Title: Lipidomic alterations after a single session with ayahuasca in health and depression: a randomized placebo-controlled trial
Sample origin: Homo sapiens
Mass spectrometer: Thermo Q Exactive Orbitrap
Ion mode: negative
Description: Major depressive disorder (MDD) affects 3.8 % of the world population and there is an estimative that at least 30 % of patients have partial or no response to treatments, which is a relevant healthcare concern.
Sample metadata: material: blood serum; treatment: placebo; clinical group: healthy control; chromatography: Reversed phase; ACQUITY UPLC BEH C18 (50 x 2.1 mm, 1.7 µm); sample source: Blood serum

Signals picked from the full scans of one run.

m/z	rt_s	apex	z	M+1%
385.2596	780	1.6e5	-	-
409.1634	780	4.6e5	-	-
173.8856	780	3.7e5	-	-
397.1618	780	3.3e5	-	-
144.8697	780	2.9e5	-	-
519.1490	781	3.7e5	-	-
200.9048	781	2.4e5	-	-
172.1424	781	2.0e5	-	-
667.5996	781	2.0e5	-	-
222.9520	782	4.2e5	-	-
383.1435	782	3.8e5	-	-
353.1734	782	2.6e5	-	-
179.9555	782	2.5e5	-	-
146.8667	782	2.3e5	-	-
323.0906	782	1.7e5	-	-
396.1462	783	4.2e5	-	-
369.1277	783	3.7e5	-	-
335.1266	783	3.1e5	-	-
478.2291	783	2.8e5	-	-
339.1578	783	2.6e5	-	-
247.1186	783	2.1e5	-	-
465.1899	783	2.0e5	-	-
367.2852	783	1.7e5	-	-
561.2884	783	1.7e5	-	-
259.0823	783	2.6e5	-	-
203.0925	783	2.5e5	-	-
345.1919	783	2.4e5	-	-
455.2055	783	2.0e5	-	-
315.2541	783	1.9e5	-	-
220.9810	783	1.6e5	-	-
165.0556	783	1.4e5	-	-
135.0452	784	2.1e5	-	-
367.2615	784	2.0e5	-	-
415.1740	784	2.0e5	-	-
279.2330	784	1.9e5	-	-
261.0981	784	1.7e5	-	-
514.3040	785	4.5e5	-	-
173.0041	785	4.4e5	-	-
317.1242	785	2.5e5	-	-
619.2995	785	2.5e5	-	-
165.0669	785	2.1e5	-	-
343.1400	785	1.7e5	-	-
197.9302	785	3.9e5	-	-
217.0136	785	2.7e5	-	-
341.1605	785	2.0e5	-	-
289.1660	785	1.8e5	-	-
531.2826	785	1.8e5	-	-
253.1437	785	1.4e5	-	-
618.2987	787	4.4e5	-	-
141.0103	787	3.1e5	-	-
323.0211	787	2.7e5	-	-
241.1809	787	2.2e5	-	-
507.4783	787	2.0e5	-	-
464.2138	787	1.7e5	-	-
380.0326	788	4.0e5	-	-
130.9922	788	3.4e5	-	-
213.0769	788	3.3e5	-	-
159.1026	788	2.2e5	-	-
498.1706	788	2.0e5	-	-
489.2478	788	3.6e5	-	-
283.1187	788	2.4e5	-	-
494.2241	788	1.9e5	-	-
412.9804	788	1.9e5	-	-
687.5714	788	1.7e5	-	-
493.3386	789	4.4e5	-	-
541.3231	789	3.3e5	-	-
334.9174	789	2.7e5	-	-
491.2453	789	2.1e5	-	-
684.5973	790	2.7e5	-	-
245.1393	790	2.7e5	-	-
399.2751	790	2.3e5	-	-
443.2283	790	2.2e5	-	-
357.1557	790	2.2e5	-	-
199.0611	790	1.9e5	-	-
359.9393	790	3.7e5	-	-
305.1758	790	3.5e5	-	-
547.3120	790	3.1e5	-	-
420.9406	790	2.0e5	-	-
519.2400	790	1.5e5	-	-
243.0874	791	3.6e5	-	-
125.0431	791	3.3e5	-	-
429.2129	791	3.0e5	-	-
247.1186	791	2.4e5	-	-
357.9680	791	1.8e5	-	-
198.9755	792	4.2e5	-	-
329.2333	792	2.5e5	-	-
117.0558	792	2.4e5	-	-
207.0660	792	2.4e5	-	-
401.1814	792	2.0e5	-	-
180.0667	792	1.8e5	-	-
199.0528	792	1.6e5	-	-
141.0215	793	4.3e5	-	-
390.0007	793	4.2e5	-	-
204.9937	793	3.6e5	-	-
593.2766	793	3.5e5	1	41
615.3237	793	3.3e5	-	-
224.0233	793	3.1e5	-	-
340.9342	793	2.9e5	-	-
361.0422	793	2.9e5	-	-
187.0612	793	2.8e5	-	-
283.1551	793	2.7e5	-	-
255.0487	793	2.4e5	-	-
425.0533	793	2.4e5	-	-
937.8961	793	2.4e5	-	-
489.2703	793	2.4e5	-	-
479.3225	793	2.2e5	-	-
487.2903	793	2.1e5	-	-
116.9208	793	2.1e5	-	-
100.9336	793	4.2e5	-	-
338.9372	793	3.9e5	-	-
444.9847	793	3.6e5	-	-
483.0013	793	3.1e5	-	-
307.9977	793	3.0e5	-	-
220.9810	793	2.6e5	-	-
473.2760	793	2.6e5	-	-
399.2027	793	2.5e5	-	-
301.2021	793	1.9e5	-	-
526.9876	793	1.9e5	-	-
388.0296	794	3.6e5	-	-
414.9233	794	3.5e5	-	-
241.0705	794	2.7e5	-	-
146.0539	794	2.6e5	-	-
365.9561	794	2.5e5	-	-
445.2572	794	2.5e5	-	-
241.0567	794	2.5e5	-	-
126.9050	794	2.4e5	-	-
257.0519	794	2.2e5	-	-
141.0242	794	2.2e5	-	-
260.9814	794	2.1e5	-	-
192.1393	794	2.1e5	-	-
523.9446	794	2.0e5	-	-
150.0560	794	1.8e5	-	-
301.0023	794	1.5e5	-	-
547.9897	795	4.5e5	-	-
602.9738	795	4.2e5	-	-
122.0612	795	2.8e5	-	-
315.0398	795	2.5e5	-	-
282.9758	795	2.4e5	-	-
141.0614	795	2.4e5	-	-
257.2122	795	2.2e5	-	-
523.3304	795	1.9e5	-	-
385.1869	795	1.9e5	-	-
303.0398	795	3.1e5	-	-
225.0380	795	3.1e5	-	-
496.9261	795	2.2e5	-	-
417.2494	795	2.1e5	-	-
517.3007	795	1.8e5	-	-
468.3085	796	3.8e5	-	-
364.9785	796	3.3e5	-	-
441.9423	796	3.3e5	-	-
546.0187	796	3.3e5	-	-
203.0092	796	3.2e5	-	-
551.0326	797	4.2e5	-	-
225.9945	797	3.3e5	-	-
742.5390	797	3.2e5	-	-
376.9540	797	2.8e5	-	-
472.0040	797	1.7e5	-	-
709.0211	798	2.7e5	-	-
250.9814	798	2.5e5	-	-
522.9680	798	2.3e5	-	-
277.9362	798	3.7e5	-	-
357.9682	798	3.2e5	-	-
196.9515	798	2.3e5	-	-
242.0281	798	2.1e5	-	-
332.9202	799	4.6e5	-	-
171.0663	799	3.6e5	-	-
358.9461	799	3.6e5	-	-
301.0777	799	3.4e5	-	-
492.9613	799	3.3e5	-	-
443.0455	799	2.9e5	-	-
255.0878	799	2.6e5	-	-
328.8847	799	2.4e5	-	-
251.0536	799	2.4e5	-	-
276.9430	799	2.3e5	-	-
449.0975	799	2.0e5	-	-
785.0071	799	2.0e5	-	-
342.9489	800	4.7e5	-	-
209.0671	800	4.5e5	-	-
169.0506	800	4.0e5	-	-
352.9784	800	2.7e5	-	-
412.9502	800	2.6e5	-	-
445.2442	800	2.2e5	-	-
318.9952	800	4.3e5	-	-
193.9620	800	3.8e5	-	-
205.9620	800	3.1e5	-	-
656.9662	800	2.9e5	-	-
550.9207	800	2.7e5	-	-
529.0385	800	2.6e5	-	-
125.0608	800	2.4e5	-	-
256.9459	800	2.2e5	-	-
141.0614	800	1.9e5	-	-
210.9317	800	1.9e5	-	-
254.9610	801	4.7e5	-	-
613.0021	801	3.5e5	-	-
424.9523	801	3.4e5	-	-
318.0367	801	3.2e5	-	-
674.9228	801	3.1e5	-	-
437.0277	801	2.7e5	-	-
819.5938	801	2.3e5	-	-
102.9568	801	1.8e5	-	-
389.0766	802	3.9e5	-	-
208.9348	802	3.4e5	-	-
560.9883	802	2.8e5	-	-
623.9756	802	2.5e5	-	-
299.0236	802	2.0e5	-	-
596.9564	803	4.1e5	-	-
452.9397	803	2.8e5	-	-
740.9205	803	2.7e5	-	-
314.9278	803	2.7e5	-	-
395.9830	803	1.7e5	-	-
688.9889	803	4.1e5	-	-
209.0043	803	4.1e5	-	-
818.5912	803	3.6e5	-	-
570.9256	803	2.9e5	-	-
412.8956	803	2.8e5	-	-
418.9349	803	2.7e5	-	-
216.9847	803	2.6e5	-	-
418.9686	803	2.5e5	-	-
260.9460	803	2.4e5	-	-
543.2840	803	2.2e5	-	-
198.1134	803	2.1e5	-	-
255.9488	803	2.1e5	-	-
159.0148	803	2.0e5	-	-
336.9519	803	1.8e5	-	-
237.9927	804	4.6e5	-	-
258.9842	804	3.8e5	-	-
129.9757	804	3.7e5	-	-
462.9688	804	3.6e5	-	-
386.9827	804	3.0e5	-	-
434.9810	804	2.7e5	-	-
173.9574	804	2.4e5	-	-
510.9675	804	2.3e5	-	-
178.9429	805	3.9e5	-	-
832.9124	805	3.5e5	-	-
189.0072	805	3.1e5	-	-
678.9565	805	2.8e5	-	-
361.9797	805	2.4e5	-	-
692.9982	805	2.2e5	-	-
498.9655	806	4.1e5	-	-
416.9739	806	4.0e5	-	-
141.0116	806	3.8e5	-	-
510.9178	806	3.7e5	-	-
183.0330	806	3.1e5	-	-
584.9911	806	2.6e5	-	-
732.9443	806	4.2e5	-	-
188.9718	806	3.8e5	-	-
206.9803	806	3.2e5	-	-
351.0159	806	3.0e5	-	-
174.9547	806	1.7e5	-	-
427.0020	807	4.7e5	-	-
524.0227	807	4.3e5	-	-
376.9875	807	4.3e5	-	-
519.0309	807	4.3e5	-	-
276.9313	807	4.1e5	-	-
580.9692	807	3.9e5	-	-
219.9990	807	3.9e5	-	-
590.9383	807	3.6e5	-	-
525.0187	807	3.4e5	-	-
750.9099	807	3.1e5	-	-
516.9515	807	2.2e5	-	-
508.9372	807	2.0e5	-	-
552.9701	808	4.0e5	-	-
361.9894	808	3.9e5	-	-
738.9594	808	3.7e5	-	-
380.0051	808	3.6e5	-	-
502.9880	808	3.4e5	-	-
385.0020	808	3.4e5	-	-
682.0121	808	2.8e5	-	-
451.2103	808	2.5e5	-	-
194.9278	808	1.7e5	-	-
509.0049	808	4.6e5	-	-
814.9442	808	3.9e5	-	-
336.9665	808	3.7e5	-	-
830.9206	808	3.4e5	-	-
636.9754	808	2.9e5	-	-
503.0248	808	2.7e5	-	-
371.2074	808	2.5e5	-	-
502.0277	808	2.2e5	-	-
666.9946	808	2.0e5	-	-
610.9947	809	4.6e5	-	-
542.9916	809	3.6e5	-	-
345.0344	809	3.6e5	-	-
763.0131	809	3.3e5	-	-
583.0290	809	3.3e5	-	-
748.9192	809	3.0e5	-	-
150.0018	809	2.4e5	-	-
352.9180	809	2.1e5	-	-
188.0051	809	2.0e5	-	-
257.0518	809	1.5e5	-	-
421.0505	810	2.5e5	-	-
617.9580	810	2.1e5	-	-
289.1294	810	1.5e5	-	-
157.0355	811	4.2e5	-	-
257.1396	811	2.7e5	-	-
409.1634	811	2.7e5	-	-
317.1967	811	1.9e5	-	-
531.3172	811	1.6e5	-	-
301.1293	811	1.5e5	-	-
347.1708	811	1.4e5	-	-
618.9770	811	4.0e5	-	-
234.9757	811	3.7e5	-	-
425.0403	811	3.3e5	-	-
691.9733	811	2.8e5	-	-
401.2179	811	2.5e5	-	-
459.2606	811	2.4e5	-	-
675.9953	811	2.1e5	-	-
630.9584	811	1.9e5	-	-
363.2025	811	1.8e5	-	-
329.0214	811	1.8e5	-	-
552.2660	811	1.4e5	-	-
375.2022	812	2.8e5	-	-
217.0231	812	2.3e5	-	-
373.2229	812	1.6e5	-	-
241.0567	812	1.1e5	-	-
344.0384	813	3.9e5	-	-
189.9795	813	3.6e5	-	-
517.3020	813	2.0e5	-	-
226.1451	813	1.8e5	-	-
243.1600	813	1.8e5	-	-
385.1867	813	1.7e5	-	-
228.2049	813	1.5e5	-	-
340.2026	813	1.3e5	-	-
201.1015	813	1.2e5	-	-
467.3141	814	3.8e5	-	-
363.0074	814	3.4e5	-	-
113.0608	814	2.4e5	-	-
536.2707	814	2.4e5	-	-
468.3087	814	2.2e5	-	-
405.2130	814	2.2e5	-	-
393.1690	814	2.1e5	-	-
220.0105	814	2.0e5	-	-
419.2650	814	1.6e5	-	-
359.0839	814	1.5e5	-	-
216.9855	814	3.3e5	-	-
389.1816	814	3.1e5	-	-
445.2437	814	2.9e5	-	-
359.2075	814	2.6e5	-	-
333.1554	814	2.5e5	-	-
461.2397	814	2.5e5	-	-
185.0277	814	2.5e5	-	-
489.2702	814	2.4e5	-	-
343.1762	814	2.3e5	-	-
313.1654	814	2.3e5	-	-
204.9930	814	2.2e5	-	-
438.1978	814	2.1e5	-	-
331.1763	814	2.0e5	-	-
275.1500	814	2.0e5	-	-
391.1976	814	2.0e5	-	-
429.2128	815	2.5e5	-	-
209.9689	815	2.4e5	-	-
503.2861	815	2.3e5	-	-
379.9884	815	1.9e5	-	-
433.2444	815	1.9e5	-	-
860.9925	815	1.8e5	-	-
126.9049	815	1.6e5	-	-
212.1290	815	1.5e5	-	-
273.0982	815	1.5e5	-	-
533.2964	815	1.4e5	-	-
389.2182	815	1.4e5	-	-
241.1806	815	1.4e5	-	-
501.2710	815	1.3e5	-	-
201.1497	815	1.1e5	-	-
173.0453	816	1.6e5	-	-
327.1447	816	1.4e5	-	-
264.9460	816	3.9e5	-	-
389.0764	816	2.9e5	-	-
125.8998	816	2.4e5	-	-
217.1079	816	2.0e5	-	-
429.2491	816	1.7e5	-	-
142.0119	816	1.3e5	-	-
173.0033	816	1.1e5	-	-
375.1660	817	1.5e5	-	-
419.2286	817	1.5e5	-	-
417.2493	818	1.8e5	-	-
141.0245	818	1.7e5	-	-
447.2237	818	1.6e5	-	-
501.3068	818	1.1e5	-	-
712.9611	819	1.2e5	-	-
473.2752	819	2.2e5	-	-
197.1185	819	1.4e5	-	-
216.9857	820	2.1e5	-	-
315.1811	820	1.4e5	-	-
141.0626	821	1.8e5	-	-
197.0820	821	1.4e5	-	-
224.0231	821	1.2e5	-	-
467.2057	821	1.1e5	-	-
285.1345	821	1.0e5	-	-
136.8630	822	3.4e5	-	-
627.0180	822	1.2e5	-	-
202.9969	822	2.9e5	-	-
515.3227	822	1.3e5	-	-
636.9754	822	1.3e5	-	-
216.9696	822	1.2e5	-	-
271.1913	822	7.6e4	-	-
171.0274	823	1.8e5	-	-
140.9723	823	1.8e5	-	-
269.1763	823	9.4e4	-	-
141.0260	823	9.4e4	-	-
247.0134	824	2.0e5	-	-
127.8972	824	1.6e5	-	-
